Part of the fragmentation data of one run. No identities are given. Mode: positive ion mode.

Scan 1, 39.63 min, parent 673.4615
605.4756	100
257.1517	70
611.4280	39
606.4784	33
568.4454	31
567.4392	27
511.3762	26
383.3163	22
405.2989	21
258.1544	18
611.4644	16
512.3821	13
569.4480	12
483.3814	11

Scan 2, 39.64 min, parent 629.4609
629.4615	100
226.9522	6
627.4960	4
101.0712	3
230.2017	3
627.3737	2
393.1852	2
626.3759	2
88.0745	2
308.9167	1
325.2112	1
229.1987	1
389.2536	1
217.0820	1

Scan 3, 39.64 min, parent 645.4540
645.4561	100
477.2684	89
427.2855	39
478.2716	27
476.2611	19
383.3161	17
605.4777	15
439.3787	13
428.2880	12
405.2972	11
433.3290	11
581.4481	10
242.9261	10
101.0712	9

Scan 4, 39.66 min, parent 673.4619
605.4758	100
257.1518	61
611.4290	36
606.4798	36
568.4452	31
405.2977	26
567.4382	22
511.3763	18
383.3169	18
611.4673	13
607.4809	12
258.1549	11
433.3287	10
555.4044	9

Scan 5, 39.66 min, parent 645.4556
645.4568	100
477.2689	94
605.4781	35
427.2860	33
478.2767	17
479.2652	15
476.2612	13
101.0718	12
325.2114	12
642.5390	8
301.2121	7
405.2988	7
411.3426	7
439.3754	7

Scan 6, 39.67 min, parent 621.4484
229.1993	100
230.2023	15
71.0854	5
239.1503	4
211.0866	4
619.5948	4
619.5276	3
313.1843	3
454.9235	3
97.1016	2
359.0038	2

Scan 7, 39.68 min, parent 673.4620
605.4758	100
257.1516	51
606.4802	39
611.4296	28
405.2978	23
383.3167	21
568.4449	20
567.4396	20
511.3766	12
607.4810	11
258.1555	10
461.3614	9
433.3281	8
611.4670	8

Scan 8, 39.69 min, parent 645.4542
477.2688	100
645.4565	97
605.4771	37
427.2873	31
383.3156	26
478.2746	19
606.4783	15
642.5335	12
476.2606	9
479.2653	9
405.3011	8
439.3788	7
101.0729	7
301.2123	6

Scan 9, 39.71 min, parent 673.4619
605.4753	100
606.4810	38
257.1521	29
611.4284	25
405.2982	24
383.3166	19
568.4445	13
567.4387	11
461.3604	10
439.3781	9
607.4830	9
258.1555	9
611.4644	8
511.3756	8

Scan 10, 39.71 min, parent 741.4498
605.4761	100
606.4796	48
611.4294	45
405.2988	21
383.3163	17
607.4822	11
461.3591	8
612.4338	6
384.3189	4
433.3297	4
90.9771	4
439.3797	4
407.3038	3
608.4843	3

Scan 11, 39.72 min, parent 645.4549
477.2689	100
645.4572	97
427.2863	35
478.2713	27
605.4743	23
383.3165	16
476.2593	14
479.2693	11
405.2986	10
439.3788	9
606.4802	9
449.2365	7
428.2911	7
399.2538	6

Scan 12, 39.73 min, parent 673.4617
605.4765	100
606.4785	38
257.1516	30
405.2979	23
383.3158	22
611.4285	17
568.4446	11
461.3600	10
607.4809	9
439.3794	7
90.9765	7
567.4379	6
384.3199	6
511.3765	6

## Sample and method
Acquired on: maXis
Sample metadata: run type: blank
Study: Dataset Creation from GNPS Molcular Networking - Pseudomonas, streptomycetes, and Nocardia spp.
